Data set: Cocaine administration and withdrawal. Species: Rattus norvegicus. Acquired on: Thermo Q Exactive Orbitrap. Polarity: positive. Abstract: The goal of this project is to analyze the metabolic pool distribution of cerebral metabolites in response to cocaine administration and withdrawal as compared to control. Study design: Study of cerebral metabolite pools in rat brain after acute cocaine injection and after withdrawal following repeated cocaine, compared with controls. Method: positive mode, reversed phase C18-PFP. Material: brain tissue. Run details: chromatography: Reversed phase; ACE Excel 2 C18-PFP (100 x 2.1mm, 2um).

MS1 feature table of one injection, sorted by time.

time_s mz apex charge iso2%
319 257.0 5.4e4 - -
319 273.1 4.5e4 - -
319 528.3 3.4e4 - -
319 668.2 3.3e4 - -
319 268.5 3.1e4 - -
319 621.6 2.9e4 - -
319 296.3 2.6e4 - -
319 465.0 2.3e4 - -
319 395.3 2.2e4 - -
319 550.8 1.0e5 1 -
319 295.2 6.7e4 - -
319 718.2 3.8e4 - -
319 357.3 3.8e4 - -
319 287.1 3.2e4 - -
319 252.2 3.0e4 - -
319 606.4 2.8e4 - -
319 577.7 2.7e4 - -
319 622.6 2.5e4 - -
319 905.1 2.5e4 - -
319 419.7 2.5e4 - -
319 440.3 2.5e4 - -
319 589.0 2.4e4 1 -
319 554.1 2.3e4 - -
319 642.2 2.3e4 - -
319 653.2 2.3e4 - -
319 286.2 2.2e4 - -
320 293.2 3.4e4 - -
320 911.8 2.7e4 - -
320 304.1 7.6e4 - -
320 312.3 4.1e4 - -
320 305.3 3.9e4 - -
320 309.2 3.3e4 - -
320 645.5 2.3e4 - -
320 467.4 2.2e4 - -
320 444.1 5.2e4 - -
320 315.3 3.6e4 - -
320 400.3 3.1e4 - -
320 488.3 3.0e4 - -
320 472.6 2.2e4 - -
321 405.3 4.8e4 - -
